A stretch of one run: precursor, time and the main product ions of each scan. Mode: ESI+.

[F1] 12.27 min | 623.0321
(269.9350, 6)
(287.9464, 6)
(289.9434, 7)
(290.9258, 5)
(331.9510, 11)
(351.9579, 10)
(353.9590, 5)
(373.9647, 5)
(393.9691, 28)
(413.9761, 12)
(415.9704, 10)
(455.9867, 22)
(457.9821, 8)
(475.9946, 21)
(477.9881, 45)
(478.9921, 6)
(540.0050, 100)
(541.0054, 10)
(558.0157, 33)
(559.0250, 6)
(620.7084, 7)
(623.0323, 98)

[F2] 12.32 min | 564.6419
(158.9639, 4)
(166.9249, 4)
(177.0905, 3)
(184.8922, 8)
(226.9530, 5)
(228.8832, 4)
(242.9223, 3)
(284.3368, 4)
(342.9051, 3)
(347.1517, 3)
(420.8695, 4)
(427.8100, 3)
(548.5745, 4)
(564.6424, 100)

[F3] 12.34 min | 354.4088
(100.0811, 3)
(108.0703, 2)
(116.9653, 2)
(120.0837, 2)
(124.0932, 3)
(139.0927, 3)
(148.0922, 6)
(172.0898, 4)
(182.0872, 2)
(195.0681, 2)
(212.0357, 2)
(218.9033, 2)
(230.1412, 15)
(231.1645, 2)
(254.1428, 5)
(297.1429, 2)
(310.3487, 4)
(324.2299, 2)
(354.4067, 100)

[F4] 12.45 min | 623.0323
(269.9366, 4)
(287.9473, 4)
(289.9418, 9)
(290.9250, 5)
(291.9373, 5)
(329.9578, 5)
(331.9525, 12)
(351.9586, 9)
(352.9444, 4)
(353.9542, 5)
(393.9702, 23)
(413.9761, 14)
(415.9707, 15)
(455.9862, 21)
(457.9817, 7)
(475.9920, 22)
(477.9884, 41)
(478.9894, 5)
(540.0052, 100)
(541.0079, 11)
(558.0157, 31)
(623.0314, 91)

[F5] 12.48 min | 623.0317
(289.9423, 6)
(291.9369, 4)
(331.9520, 9)
(351.9592, 7)
(353.9553, 5)
(373.9645, 4)
(393.9711, 19)
(413.9760, 11)
(415.9717, 12)
(455.9874, 16)
(457.9821, 6)
(475.9927, 18)
(477.9884, 36)
(478.9847, 4)
(540.0051, 90)
(541.0069, 11)
(558.0159, 27)
(559.0161, 4)
(623.0315, 100)

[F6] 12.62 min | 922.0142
(264.9103, 4)
(284.9214, 5)
(390.7451, 3)
(477.9879, 4)
(491.6797, 4)
(499.3284, 3)
(511.7568, 3)
(523.2122, 3)
(597.6824, 4)
(602.8239, 4)
(622.0316, 15)
(634.7230, 4)
(651.2902, 3)
(677.9964, 5)
(705.9927, 10)
(740.9946, 4)
(789.9785, 4)
(861.8726, 3)
(871.9344, 5)
(883.5187, 4)
(922.0148, 100)

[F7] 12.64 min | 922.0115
(121.0855, 3)
(282.8891, 4)
(323.9118, 3)
(347.9598, 3)
(405.0849, 4)
(424.8366, 3)
(449.3097, 3)
(474.9463, 3)
(504.4269, 3)
(539.7526, 3)
(614.6874, 3)
(622.0251, 10)
(677.9744, 3)
(686.9298, 3)
(705.9941, 8)
(772.7909, 3)
(778.6608, 3)
(788.6310, 3)
(789.9982, 4)
(808.7448, 3)
(873.3709, 3)
(922.0060, 100)

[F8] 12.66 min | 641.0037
(97.0698, 5)
(120.9868, 6)
(160.9716, 5)
(172.9949, 5)
(266.9111, 6)
(288.9120, 5)
(310.9861, 5)
(364.8191, 6)
(502.2541, 5)
(510.2381, 6)
(513.8114, 5)
(517.8979, 5)
(519.9901, 5)
(531.1967, 5)
(538.2053, 5)
(542.7167, 5)
(559.6948, 5)
(582.0132, 8)
(598.9510, 5)
(602.0273, 100)
(603.0346, 10)
(622.0245, 18)

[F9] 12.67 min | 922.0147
(183.9828, 3)
(230.8919, 5)
(232.9207, 2)
(250.9326, 3)
(274.9189, 3)
(362.8873, 2)
(506.8636, 2)
(529.2011, 3)
(540.2355, 3)
(545.3191, 3)
(607.0516, 2)
(622.0300, 11)
(652.2809, 2)
(677.9821, 3)
(681.9883, 2)
(693.3829, 3)
(705.9814, 6)
(712.9365, 3)
(755.6581, 4)
(789.9687, 4)
(802.9570, 4)
(922.0078, 100)

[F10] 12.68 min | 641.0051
(162.9983, 5)
(190.9590, 6)
(207.9582, 5)
(306.9997, 7)
(310.9691, 5)
(328.8902, 6)
(352.0331, 5)
(373.9705, 7)
(442.7790, 7)
(486.2305, 7)
(540.0092, 9)
(547.4335, 8)
(582.0134, 9)
(601.8690, 6)
(602.0207, 100)
(603.0205, 18)
(604.0307, 11)
(605.0576, 5)
(617.2618, 6)
(622.0265, 22)
(623.0484, 7)
(641.0091, 28)

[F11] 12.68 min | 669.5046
(149.9885, 3)
(240.1312, 3)
(284.9044, 2)
(436.0184, 2)
(477.9955, 2)
(519.9982, 4)
(537.9990, 3)
(539.9926, 6)
(540.9953, 3)
(541.9789, 2)
(579.7250, 2)
(580.3743, 3)
(582.0110, 3)
(602.0190, 13)
(603.0159, 5)
(604.5992, 2)
(622.0308, 100)
(623.0294, 19)
(640.9908, 3)
(646.0413, 3)
(648.9766, 2)
(651.7477, 3)

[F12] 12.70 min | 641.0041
(317.9210, 5)
(339.9965, 5)
(420.4095, 6)
(479.0667, 7)
(483.8058, 6)
(516.6906, 6)
(526.6595, 6)
(535.8688, 6)
(537.9860, 7)
(540.0007, 10)
(545.4047, 5)
(557.3391, 6)
(600.7251, 6)
(602.0234, 100)
(602.4547, 5)
(603.0242, 29)
(604.0338, 7)
(607.4722, 6)
(621.9863, 8)
(622.0287, 14)
(637.9769, 8)
(641.0018, 16)

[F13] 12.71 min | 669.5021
(246.8663, 4)
(349.9990, 3)
(415.9874, 3)
(475.9902, 6)
(477.1062, 3)
(477.9944, 5)
(520.0073, 6)
(539.2895, 3)
(540.0076, 22)
(543.9917, 3)
(577.3558, 3)
(584.6761, 4)
(602.0198, 28)
(603.0211, 7)
(620.9399, 4)
(622.0275, 100)
(623.0293, 25)
(624.0251, 6)
(625.0608, 3)
(641.0075, 7)
(648.9850, 7)
(659.9915, 5)

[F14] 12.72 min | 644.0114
(232.9319, 7)
(232.9890, 7)
(234.9665, 6)
(238.9178, 7)
(250.9371, 9)
(287.9590, 8)
(320.9880, 7)
(328.9148, 6)
(339.8833, 6)
(375.9366, 6)
(463.7747, 6)
(475.9533, 6)
(494.3417, 6)
(517.9940, 11)
(539.9983, 10)
(562.0053, 10)
(582.0275, 12)
(602.0249, 78)
(603.0208, 34)
(622.0345, 24)
(637.9724, 11)
(644.0089, 100)

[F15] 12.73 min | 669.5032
(168.0075, 4)
(169.0094, 3)
(295.9541, 4)
(380.8985, 4)
(393.9638, 4)
(414.9598, 6)
(464.4209, 4)
(477.9926, 3)
(519.2330, 4)
(520.0002, 7)
(540.0033, 21)
(540.9933, 5)
(582.0161, 8)
(602.0219, 25)
(603.0191, 8)
(607.7280, 4)
(622.0363, 100)
(622.6533, 4)
(623.0334, 21)
(624.0338, 4)
(624.0908, 4)
(649.0009, 4)

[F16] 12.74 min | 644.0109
(252.9236, 7)
(289.9503, 8)
(290.9250, 10)
(392.9745, 7)
(398.9847, 8)
(456.0117, 9)
(466.8721, 8)
(541.0018, 8)
(541.9845, 9)
(542.0195, 8)
(543.0139, 13)
(562.0213, 9)
(582.0113, 23)
(602.0212, 93)
(603.0253, 22)
(604.0238, 9)
(617.9756, 9)
(622.0171, 9)
(637.9777, 12)
(639.9669, 7)
(641.0085, 9)
(644.0149, 100)

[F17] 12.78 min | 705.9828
(97.9999, 7)
(145.0076, 6)
(228.9097, 6)
(334.8798, 6)
(355.2013, 7)
(375.1051, 6)
(395.0092, 6)
(517.9976, 7)
(540.0211, 9)
(550.3821, 6)
(583.0312, 11)
(597.7516, 6)
(602.0202, 47)
(622.0282, 19)
(631.4672, 6)
(643.9004, 6)
(644.0123, 100)
(645.0090, 14)
(677.9819, 7)
(685.0512, 6)
(685.9767, 20)
(705.9811, 52)

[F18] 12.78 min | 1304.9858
(205.0381, 6)
(284.9187, 6)
(288.9269, 6)
(622.0354, 34)
(622.9938, 8)
(624.0338, 10)
(683.9584, 23)
(685.9459, 16)
(701.9664, 100)
(702.9609, 11)
(703.9611, 41)
(704.9794, 6)
(713.9700, 11)
(724.9640, 7)
(749.7302, 6)
(782.0809, 6)
(865.5054, 5)
(1115.4672, 6)
(1221.9199, 7)
(1243.1288, 7)
(1244.9523, 5)
(1304.9990, 21)

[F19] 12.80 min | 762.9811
(250.9356, 9)
(313.0101, 9)
(478.9710, 12)
(487.1283, 9)
(539.9985, 17)
(582.0375, 10)
(602.0233, 100)
(622.0314, 22)
(655.9385, 8)
(677.9040, 14)
(677.9637, 86)
(678.9595, 22)
(695.9780, 75)
(696.9939, 23)
(705.9734, 14)
(706.9872, 10)
(711.9756, 11)
(719.9764, 10)
(721.9626, 33)
(722.9480, 12)
(739.9719, 50)
(740.9569, 12)

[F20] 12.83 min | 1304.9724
(234.9111, 5)
(266.9086, 5)
(622.0211, 40)
(623.0360, 7)
(683.9500, 17)
(685.9294, 8)
(701.8674, 10)
(701.9602, 100)
(702.9472, 20)
(703.9693, 34)
(704.9630, 6)
(705.9915, 11)
(711.9600, 7)
(730.1724, 5)
(831.0531, 5)
(921.2721, 6)
(1007.4284, 7)
(1048.7896, 6)
(1150.2567, 6)

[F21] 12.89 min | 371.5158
(120.9837, 97)
(155.0065, 93)
(181.9674, 74)
(243.0345, 75)
(300.9833, 75)
(307.9894, 100)
(312.9865, 79)
(318.0025, 86)
(318.9900, 67)
(320.9860, 68)
(323.9933, 76)
(353.9612, 76)

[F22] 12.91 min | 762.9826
(107.0697, 8)
(145.0533, 9)
(374.0244, 8)
(457.9813, 12)
(539.9993, 33)
(602.0256, 68)
(602.0958, 8)
(622.0303, 35)
(675.9819, 20)
(677.9635, 65)
(678.9588, 15)
(679.2773, 8)
(693.9662, 16)
(695.9759, 100)
(696.9738, 13)
(705.9839, 15)
(719.9593, 14)
(721.9487, 41)
(722.9564, 19)
(738.9623, 13)
(739.9722, 39)
(740.9796, 14)

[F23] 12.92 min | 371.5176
(228.9686, 27)
(229.9242, 43)
(243.9348, 41)
(245.9408, 55)
(247.9325, 100)
(249.9712, 33)
(255.1029, 27)
(269.9377, 28)
(270.9802, 25)
(311.9502, 49)
(313.9353, 35)
(330.9398, 26)
(332.9415, 27)
(333.9493, 31)
(353.9578, 26)
(355.9502, 83)

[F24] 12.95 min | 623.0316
(287.9479, 5)
(289.9421, 7)
(290.9288, 4)
(291.9395, 4)
(331.9533, 13)
(351.9590, 9)
(353.9558, 5)
(373.9636, 5)
(393.9687, 25)
(395.9654, 5)
(413.9754, 16)
(415.9714, 14)
(455.9854, 20)
(457.9817, 6)
(475.9933, 24)
(477.9887, 43)
(478.9870, 6)
(540.0049, 100)
(541.0089, 12)
(558.0148, 37)
(559.0179, 4)
(623.0322, 95)

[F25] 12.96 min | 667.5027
(294.9903, 3)
(331.9695, 3)
(332.9359, 3)
(352.9386, 3)
(379.0207, 3)
(393.9810, 4)
(394.9386, 4)
(455.9973, 3)
(475.9994, 5)
(477.9869, 4)
(480.0019, 4)
(520.0020, 4)
(540.0009, 10)
(582.0202, 6)
(601.9208, 3)
(602.0292, 24)
(603.0148, 4)
(621.9316, 4)
(622.0320, 100)
(623.0341, 24)
(624.0338, 6)
(659.9761, 5)

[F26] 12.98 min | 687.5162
(477.9889, 18)
(519.9968, 12)
(540.0036, 64)
(541.0164, 10)
(562.0212, 8)
(582.0145, 24)
(583.0117, 6)
(602.0222, 100)
(603.0165, 6)
(609.6887, 7)
(622.0190, 20)
(628.9833, 7)
(638.9776, 13)
(639.4839, 10)
(639.9825, 10)
(645.0154, 7)
(647.9976, 15)
(648.4918, 12)
(648.9865, 38)
(649.4920, 10)
(649.9397, 8)
(649.9948, 18)

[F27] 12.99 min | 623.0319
(269.9373, 4)
(287.9467, 4)
(289.9444, 6)
(331.9529, 10)
(351.9609, 8)
(352.9468, 4)
(353.9541, 5)
(373.9641, 4)
(393.9716, 22)
(413.9769, 14)
(415.9724, 14)
(455.9872, 17)
(457.9821, 7)
(475.9937, 20)
(477.9890, 36)
(478.9867, 5)
(540.0063, 100)
(541.0091, 10)
(558.0172, 32)
(559.0213, 3)
(623.0327, 95)

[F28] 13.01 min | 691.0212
(351.9615, 5)
(477.9903, 18)
(520.0009, 13)
(540.0052, 59)
(541.0035, 8)
(582.0093, 11)
(583.0299, 7)
(602.0227, 100)
(603.0320, 9)
(622.0330, 16)
(638.4857, 6)
(638.9807, 12)
(639.4779, 6)
(640.4438, 5)
(647.9863, 10)
(648.5125, 6)
(648.9922, 37)
(649.4991, 7)
(649.9901, 15)
(650.5142, 9)
(650.9818, 7)
(675.9384, 7)

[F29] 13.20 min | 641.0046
(184.9679, 3)
(291.9426, 3)
(351.9509, 3)
(388.9924, 3)
(440.9595, 3)
(500.0025, 3)
(501.0100, 3)
(517.9525, 4)
(540.0111, 4)
(582.0201, 5)
(602.0207, 100)
(603.0233, 20)
(604.0306, 4)
(617.9739, 6)
(622.0226, 3)
(640.9965, 5)

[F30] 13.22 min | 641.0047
(194.9217, 3)
(201.9715, 3)
(210.0160, 5)
(414.9559, 4)
(455.9878, 8)
(482.9323, 4)
(502.0038, 4)
(502.9877, 4)
(520.0118, 4)
(520.9962, 4)
(540.0067, 3)
(542.0119, 5)
(562.0120, 5)
(582.0184, 10)
(601.9110, 5)
(602.0232, 100)
(603.0299, 18)
(604.0309, 5)
(617.9622, 3)
(619.9686, 4)
(622.0165, 5)
(641.0055, 19)

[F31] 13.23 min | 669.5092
(413.9734, 5)
(415.9685, 3)
(416.9516, 4)
(477.9819, 5)
(503.0350, 3)
(540.0029, 14)
(541.0001, 4)
(602.0191, 14)
(621.8910, 3)
(622.0320, 100)
(623.0317, 23)
(624.0364, 7)
(640.9932, 4)
(649.4789, 5)
(649.9683, 4)
(650.9826, 3)

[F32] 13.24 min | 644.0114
(190.9828, 6)
(204.9785, 5)
(229.9293, 5)
(309.9503, 5)
(393.9721, 6)
(395.9633, 6)
(419.7544, 5)
(441.3569, 8)
(455.9876, 9)
(465.9811, 5)
(476.0049, 7)
(518.0005, 5)
(519.9705, 5)
(540.0087, 5)
(562.0085, 11)
(577.9388, 7)
(582.0120, 18)
(583.0232, 7)
(602.0225, 60)
(603.0134, 12)
(639.9814, 9)
(644.0077, 100)

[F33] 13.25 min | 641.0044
(100.0017, 5)
(331.2351, 4)
(334.9631, 4)
(337.2064, 3)
(393.9549, 4)
(403.2140, 3)
(455.9873, 4)
(457.0349, 6)
(470.9415, 5)
(471.1801, 4)
(517.9946, 5)
(538.0160, 5)
(539.9999, 6)
(553.9533, 4)
(562.0060, 5)
(581.9927, 5)
(601.9076, 4)
(602.0239, 100)
(603.0186, 20)
(604.0231, 6)
(615.9650, 4)
(630.9971, 5)

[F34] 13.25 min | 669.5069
(414.9661, 3)
(478.0210, 3)
(479.9927, 4)
(540.0108, 6)
(544.0146, 4)
(582.0144, 4)
(602.0197, 26)
(603.0154, 6)
(622.0325, 100)
(623.0317, 28)
(624.0526, 8)
(638.9835, 4)
(640.9445, 4)
(641.0007, 4)
(641.5099, 3)
(667.0056, 4)

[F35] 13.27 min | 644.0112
(249.1022, 6)
(270.9708, 6)
(363.0768, 7)
(393.9758, 10)
(394.9476, 7)
(413.9760, 8)
(415.9714, 7)
(433.9851, 6)
(445.0397, 7)
(455.9890, 14)
(457.9964, 7)
(497.9956, 10)
(502.0138, 7)
(582.0154, 28)
(602.0217, 92)
(603.0291, 14)
(604.0325, 9)
(619.9698, 12)
(637.9980, 9)
(638.9662, 8)
(639.9835, 13)
(644.0096, 100)

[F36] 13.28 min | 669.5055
(411.9865, 4)
(431.0427, 3)
(433.9877, 3)
(456.0179, 3)
(496.9836, 3)
(540.0115, 10)
(582.0160, 4)
(602.0352, 16)
(603.0262, 10)
(621.9583, 4)
(622.0308, 100)
(623.0374, 17)
(624.0372, 5)
(638.9777, 4)
(640.9299, 4)
(641.0051, 9)
(647.9630, 5)

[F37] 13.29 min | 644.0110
(163.0420, 8)
(212.9206, 7)
(261.0953, 6)
(266.9787, 6)
(288.9617, 6)
(329.9402, 7)
(330.0119, 5)
(358.2447, 5)
(371.9682, 5)
(455.9804, 6)
(518.0015, 17)
(520.0087, 7)
(538.0114, 7)
(562.0219, 11)
(582.0050, 13)
(601.9427, 9)
(602.0197, 59)
(603.0181, 8)
(617.8600, 5)
(637.9672, 12)
(639.9608, 9)
(644.0118, 100)

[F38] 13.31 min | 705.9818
(139.0002, 5)
(149.0654, 5)
(230.9081, 7)
(338.2061, 6)
(396.9409, 5)
(410.8824, 6)
(455.9764, 5)
(522.0137, 5)
(534.9574, 5)
(538.0143, 7)
(582.0096, 8)
(582.0550, 11)
(602.0272, 72)
(622.0208, 13)
(644.0185, 100)
(645.0149, 19)
(645.9772, 6)
(666.9838, 5)
(705.9852, 60)

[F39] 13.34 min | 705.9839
(169.0195, 5)
(322.9447, 5)
(322.9743, 5)
(332.3730, 5)
(353.0203, 5)
(389.7806, 5)
(435.9864, 5)
(478.9787, 5)
(582.0219, 12)
(602.0223, 51)
(603.0268, 10)
(622.0289, 9)
(643.9380, 5)
(644.0082, 100)
(645.0150, 10)
(647.9746, 5)
(662.0252, 5)
(685.9783, 9)
(705.9877, 46)

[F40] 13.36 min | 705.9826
(98.9849, 8)
(411.9759, 6)
(456.9950, 8)
(517.9944, 7)
(521.9532, 6)
(538.0098, 8)
(562.0069, 5)
(582.0172, 12)
(593.9551, 6)
(602.0182, 54)
(603.0203, 6)
(603.0607, 6)
(622.0452, 10)
(632.9020, 5)
(643.5176, 6)
(644.0117, 100)
(645.0194, 21)
(646.0203, 5)
(657.9508, 5)
(685.9653, 10)
(687.9786, 6)
(705.9846, 65)

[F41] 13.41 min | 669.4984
(331.2009, 6)
(331.9445, 5)
(341.0232, 6)
(386.8885, 5)
(413.9872, 6)
(418.9831, 4)
(455.9976, 5)
(465.2621, 6)
(468.8893, 5)
(478.9888, 4)
(493.9988, 4)
(540.0062, 9)
(558.0143, 6)
(574.6813, 5)
(602.0235, 25)
(618.9917, 4)
(622.0297, 100)
(623.0345, 27)
(624.0342, 9)
(641.0524, 5)
(641.4974, 5)

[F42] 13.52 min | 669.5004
(124.0009, 7)
(149.0510, 7)
(241.9336, 7)
(477.9960, 9)
(486.9250, 6)
(518.0062, 8)
(520.0219, 9)
(540.0121, 15)
(558.0068, 10)
(561.9990, 10)
(582.0306, 7)
(583.0135, 7)
(601.9505, 5)
(602.0336, 23)
(603.0275, 7)
(621.8251, 6)
(622.0312, 100)
(623.0233, 21)
(627.3487, 6)
(638.9885, 6)
(641.0010, 6)
(642.0113, 7)

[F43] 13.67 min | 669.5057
(289.9507, 5)
(323.2439, 5)
(325.8845, 4)
(336.0823, 4)
(458.7892, 5)
(518.0115, 7)
(539.9977, 8)
(562.0351, 6)
(582.0134, 10)
(602.0380, 27)
(622.0276, 100)
(622.9650, 11)
(623.0388, 10)
(641.0039, 5)

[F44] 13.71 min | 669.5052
(311.9438, 4)
(393.9754, 6)
(429.1482, 4)
(435.7043, 5)
(455.9925, 4)
(475.9989, 5)
(479.9700, 4)
(492.9188, 4)
(503.9565, 4)
(519.9869, 6)
(540.0071, 12)
(602.0294, 23)
(622.0234, 100)
(623.0373, 9)

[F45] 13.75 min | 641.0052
(99.9984, 3)
(103.0107, 3)
(125.9942, 3)
(288.9612, 2)
(336.9594, 2)
(391.0854, 2)
(393.9787, 3)
(411.9738, 3)
(455.9865, 4)
(518.0147, 3)
(520.0020, 4)
(526.2854, 2)
(539.9963, 4)
(562.0084, 4)
(582.0177, 6)
(583.0203, 2)
(602.0184, 100)
(603.0206, 13)
(617.9524, 3)
(619.9557, 2)
(622.0277, 3)
(641.0031, 15)

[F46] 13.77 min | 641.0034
(180.9719, 4)
(258.0194, 4)
(283.1232, 5)
(338.0076, 4)
(360.0385, 4)
(415.9493, 5)
(455.9823, 5)
(480.9866, 4)
(518.0081, 5)
(520.0231, 5)
(539.9738, 4)
(540.0229, 5)
(542.0087, 9)
(582.0013, 6)
(582.0623, 3)
(601.9255, 4)
(602.0214, 100)
(602.9731, 5)
(603.0239, 13)
(604.0371, 7)
(622.0198, 9)
(641.0065, 17)

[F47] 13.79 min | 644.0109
(204.9828, 9)
(269.9643, 7)
(309.9506, 13)
(311.9375, 7)
(353.9623, 6)
(393.9605, 11)
(414.9652, 7)
(436.0143, 7)
(456.9680, 7)
(518.0226, 8)
(521.9926, 8)
(540.0093, 13)
(541.9984, 7)
(581.9988, 10)
(599.9550, 8)
(601.8824, 7)
(602.0249, 71)
(603.0210, 24)
(617.9753, 7)
(639.9371, 8)
(639.9747, 12)
(644.0109, 100)

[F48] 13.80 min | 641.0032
(191.9658, 5)
(245.9514, 3)
(280.9651, 4)
(455.9962, 6)
(522.9884, 3)
(530.2062, 5)
(540.0098, 10)
(582.0123, 7)
(583.0180, 4)
(601.9100, 5)
(602.0274, 100)
(602.9853, 3)
(603.0342, 20)
(622.0304, 4)

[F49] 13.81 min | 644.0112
(205.9613, 6)
(310.9327, 5)
(365.8968, 5)
(393.9686, 9)
(398.9506, 5)
(435.9917, 10)
(455.9946, 13)
(499.9829, 8)
(517.9990, 19)
(537.9963, 6)
(540.0109, 7)
(562.0111, 8)
(582.0261, 5)
(602.0242, 64)
(603.0291, 15)
(617.9622, 6)
(617.9956, 6)
(618.0319, 5)
(619.9637, 11)
(637.8762, 5)
(637.9699, 5)
(644.0083, 100)

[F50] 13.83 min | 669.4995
(325.9104, 5)
(464.9833, 7)
(538.0012, 9)
(540.0071, 9)
(601.9979, 13)
(602.0247, 16)
(603.0051, 9)
(621.9587, 6)
(622.0281, 100)
(623.0327, 24)
(640.7585, 5)
(642.0041, 5)

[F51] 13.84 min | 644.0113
(383.0508, 6)
(434.9790, 6)
(438.8776, 6)
(455.9767, 10)
(460.9768, 5)
(500.1783, 5)
(504.0643, 6)
(518.0140, 5)
(537.9873, 7)
(540.0028, 7)
(542.0107, 7)
(552.8620, 5)
(582.0200, 13)
(586.4235, 6)
(597.9552, 6)
(602.0278, 79)
(603.0289, 19)
(604.0004, 6)
(619.9401, 5)
(621.8670, 6)
(637.9791, 12)
(644.0089, 100)

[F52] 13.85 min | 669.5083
(176.0985, 8)
(329.9692, 5)
(393.9689, 5)
(463.9687, 4)
(476.8216, 5)
(480.9120, 5)
(539.9972, 8)
(544.1246, 5)
(582.0012, 5)
(599.4190, 5)
(602.0209, 20)
(621.9484, 4)
(622.0295, 100)
(623.0296, 16)
(641.0107, 19)
(641.5132, 4)

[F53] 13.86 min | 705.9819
(205.0398, 5)
(215.0633, 6)
(394.0373, 5)
(396.9498, 5)
(479.9412, 5)
(511.3751, 5)
(521.0386, 4)
(582.0145, 6)
(602.0269, 42)
(603.0084, 9)
(622.0320, 6)
(644.0063, 100)
(645.0208, 15)
(665.9628, 7)
(677.9875, 7)
(685.9805, 20)
(686.9570, 7)
(705.9762, 44)

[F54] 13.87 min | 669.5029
(124.0031, 4)
(204.9527, 4)
(204.9739, 4)
(235.0130, 4)
(248.0171, 4)
(274.9378, 4)
(341.1626, 4)
(394.0298, 3)
(533.8992, 5)
(539.9755, 5)
(540.0196, 6)
(582.0213, 7)
(601.9396, 4)
(602.0200, 13)
(603.0090, 4)
(610.9838, 3)
(621.9697, 5)
(622.0286, 100)
(622.3107, 5)
(623.0320, 14)
(640.9902, 4)
(641.5138, 4)

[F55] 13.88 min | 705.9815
(102.9763, 4)
(360.8569, 4)
(393.9712, 4)
(402.8899, 5)
(419.9895, 4)
(518.0208, 7)
(528.8394, 4)
(534.8393, 5)
(582.0278, 7)
(602.0222, 77)
(603.0347, 6)
(622.0106, 9)
(644.0083, 100)
(645.0073, 20)
(665.9639, 9)
(685.9693, 10)
(686.9827, 4)
(705.9796, 38)

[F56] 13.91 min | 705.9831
(306.9337, 5)
(369.0362, 5)
(453.2353, 4)
(497.9928, 5)
(518.0037, 6)
(530.8352, 4)
(583.0183, 5)
(602.0255, 39)
(603.0401, 6)
(604.0583, 9)
(622.0428, 10)
(643.9405, 7)
(644.0088, 100)
(645.0177, 14)
(657.9802, 6)
(665.9736, 7)
(666.9548, 4)
(677.9806, 6)
(685.9792, 11)
(705.9767, 46)

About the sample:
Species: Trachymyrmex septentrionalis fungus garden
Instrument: maXis
Sample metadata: treatment: untreated (dry); time: day 0; extract: dichloromethane:methanol 2:1; material: fungus garden
Data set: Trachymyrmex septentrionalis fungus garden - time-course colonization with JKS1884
